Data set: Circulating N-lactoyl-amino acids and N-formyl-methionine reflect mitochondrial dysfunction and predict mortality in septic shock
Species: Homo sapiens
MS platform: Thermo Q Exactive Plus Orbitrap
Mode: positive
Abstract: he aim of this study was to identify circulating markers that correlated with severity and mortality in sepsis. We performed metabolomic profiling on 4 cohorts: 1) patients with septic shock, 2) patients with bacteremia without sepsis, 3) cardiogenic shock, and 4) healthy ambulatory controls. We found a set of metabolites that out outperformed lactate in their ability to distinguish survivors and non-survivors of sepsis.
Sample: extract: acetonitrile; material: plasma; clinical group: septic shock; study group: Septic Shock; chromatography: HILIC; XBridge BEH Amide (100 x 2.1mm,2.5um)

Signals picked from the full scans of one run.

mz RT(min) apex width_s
592.372 2.90 1.4e6 19
187.087 2.90 1.3e6 23
115.050 2.90 6.6e5 10
314.171 2.90 4.9e5 12
140.082 2.90 4.6e5 16
303.171 2.90 4.1e5 21
305.110 2.90 3.8e5 19
246.207 2.90 3.3e5 9
393.079 2.90 3.3e5 12
718.404 2.90 2.8e5 24
250.116 2.90 2.6e5 22
415.936 2.90 2.2e5 10
138.074 2.90 1.9e5 27
441.181 2.90 1.8e5 16
409.147 2.90 1.5e5 23
137.032 2.90 1.5e5 9
316.194 2.90 1.3e5 13
105.066 2.90 1.3e5 9
556.147 2.90 1.3e5 14
534.165 2.90 1.3e5 16
324.095 2.90 1.2e5 13
118.065 2.92 1.6e6 14
614.385 2.92 1.6e6 19
132.081 2.92 1.5e6 8
146.060 2.92 1.0e6 15
117.057 2.92 7.8e5 22
144.081 2.92 5.0e5 8
659.414 2.92 3.3e5 17
185.071 2.92 3.2e5 13
433.314 2.92 2.7e5 27
359.142 2.92 2.5e5 23
278.150 2.92 2.2e5 15
302.113 2.92 2.2e5 21
100.112 2.92 1.9e5 57
157.076 2.92 1.4e5 27
144.044 2.92 1.3e5 13
199.087 2.92 1.1e5 24
247.237 2.94 3.8e5 16
451.325 2.94 3.3e5 28
246.975 2.94 2.6e5 8
125.071 2.94 2.3e5 22
162.055 2.94 2.0e5 15
247.072 2.94 1.8e5 16
252.123 2.94 1.8e5 21
488.277 2.94 1.7e5 26
383.171 2.94 1.5e5 15
346.241 2.94 1.4e5 21
436.150 2.94 1.4e5 10
212.078 2.94 1.3e5 7
441.146 2.94 1.1e5 22
505.186 2.94 1.1e5 19
158.060 2.94 1.0e5 19
77.038 2.94 9.8e4 23
89.038 2.94 9.8e4 14
636.398 2.96 1.3e6 20
122.081 2.96 8.5e5 34
430.277 2.96 5.0e5 19
702.939 2.96 4.9e5 21
388.124 2.96 3.4e5 27
166.072 2.96 2.6e5 9
285.123 2.96 2.5e5 27
100.039 2.96 2.2e5 10
415.601 2.96 1.6e5 22
270.078 2.96 1.2e5 20
359.124 2.96 1.2e5 35
444.952 2.98 7.1e5 14
165.139 2.98 1.6e5 8
794.216 2.98 1.6e5 7
222.112 2.98 1.3e5 23
187.108 2.98 1.2e5 10
168.102 2.98 1.2e5 8
402.177 2.98 1.1e5 8
137.071 3.00 1.7e6 26
195.077 3.00 1.3e6 14
658.411 3.00 1.2e6 17
583.255 3.00 1.2e6 30
551.186 3.00 1.1e6 9
308.085 3.00 1.1e6 12
587.182 3.00 1.0e6 9
680.424 3.00 9.9e5 15
281.113 3.00 8.1e5 15
112.051 3.00 7.9e5 12
474.303 3.00 7.3e5 18
459.627 3.00 6.9e5 16
259.165 3.00 6.8e5 14
202.086 3.00 5.8e5 21
303.095 3.00 5.8e5 15
281.147 3.00 5.3e5 12
286.144 3.00 5.2e5 9
479.229 3.00 4.2e5 29
141.139 3.00 4.0e5 9
312.217 3.00 4.0e5 14
246.152 3.00 3.5e5 14
759.287 3.00 3.2e5 13
475.171 3.00 2.8e5 10
248.058 3.00 2.7e5 12
526.265 3.00 2.4e5 33
490.207 3.00 2.4e5 12
565.200 3.00 2.3e5 6
603.156 3.00 2.1e5 8
152.059 3.00 2.0e5 11
297.167 3.00 2.0e5 20
203.089 3.00 1.9e5 12
315.134 3.00 1.7e5 21
344.243 3.00 1.5e5 16
346.112 3.00 1.3e5 9
236.095 3.00 1.2e5 19
152.071 3.00 1.0e5 13
554.186 3.00 9.9e4 7
120.044 3.02 1.3e6 15
702.437 3.02 7.8e5 20
575.243 3.02 4.4e5 9
324.059 3.02 4.2e5 12
329.218 3.02 2.8e5 25
106.037 3.02 2.3e5 21
173.043 3.02 2.1e5 11
380.191 3.02 2.0e5 15
326.037 3.02 1.7e5 11
590.182 3.02 1.5e5 9
568.200 3.02 1.2e5 5
136.062 3.02 1.2e5 13
246.109 3.04 5.6e5 9
218.175 3.04 1.2e5 11
151.055 3.04 9.8e4 6
474.637 3.05 6.3e5 13
724.450 3.05 5.0e5 21
474.972 3.05 2.5e5 19
174.076 3.05 1.9e5 12
74.060 3.05 1.7e5 19
258.170 3.05 1.1e5 14
525.232 3.05 9.8e4 5
341.157 3.07 7.6e5 11
561.228 3.07 3.6e5 7
110.035 3.07 1.2e5 12
470.130 3.07 1.1e5 8
240.123 3.07 1.1e5 7
295.105 3.09 9.5e5 7
315.203 3.09 5.3e5 8
549.289 3.09 1.4e5 7
214.069 3.09 1.2e5 7
190.107 3.09 1.1e5 9
519.241 3.09 1.0e5 8
251.103 3.11 1.4e6 9
181.061 3.11 6.5e5 9
488.978 3.11 6.5e5 19
273.085 3.11 5.5e5 8
291.131 3.11 5.1e5 12
324.180 3.11 4.9e5 21
126.128 3.11 2.7e5 12
441.124 3.11 2.1e5 5
199.001 3.11 1.9e5 23
174.103 3.11 1.5e5 8
535.274 3.11 1.5e5 6
308.184 3.11 1.2e5 12
147.076 3.11 1.1e5 27
230.186 3.11 1.1e5 7
361.121 3.13 7.1e5 6
269.149 3.13 6.1e5 12
175.002 3.13 5.9e5 6
224.029 3.13 5.1e5 6
219.030 3.13 4.5e5 5
403.087 3.13 1.4e5 6
240.003 3.13 1.1e5 6
255.159 3.13 1.1e5 13
174.022 3.13 1.0e5 13
247.144 3.15 7.8e5 9
503.654 3.15 6.9e5 16
518.329 3.15 5.9e5 15
746.463 3.15 3.6e5 23
402.285 3.15 3.4e5 11
765.334 3.15 3.0e5 6
479.202 3.15 2.1e5 15
138.043 3.15 1.6e5 5
418.107 3.15 1.2e5 11
396.162 3.17 1.7e6 6
257.113 3.17 1.6e6 9
360.166 3.17 8.8e5 7
274.201 3.17 8.0e5 12
768.476 3.17 4.2e5 16
384.224 3.17 4.2e5 6
285.191 3.17 2.8e5 7
133.050 3.17 2.6e5 6
127.123 3.17 2.1e5 6
325.184 3.17 1.3e5 15
533.004 3.19 5.6e5 11
303.109 3.19 3.1e5 7
310.106 3.19 2.6e5 8
790.490 3.21 4.3e5 9
113.034 3.21 3.9e5 8
533.673 3.21 2.9e5 9
812.503 3.21 1.9e5 9
834.512 3.21 1.5e5 3
370.172 3.23 1.7e6 8
152.022 3.23 1.3e6 9
284.185 3.23 9.3e5 8
547.680 3.23 4.2e5 13
309.062 3.23 3.3e5 8
562.355 3.23 3.1e5 10
577.030 3.23 2.9e5 14
155.093 3.23 2.9e5 13
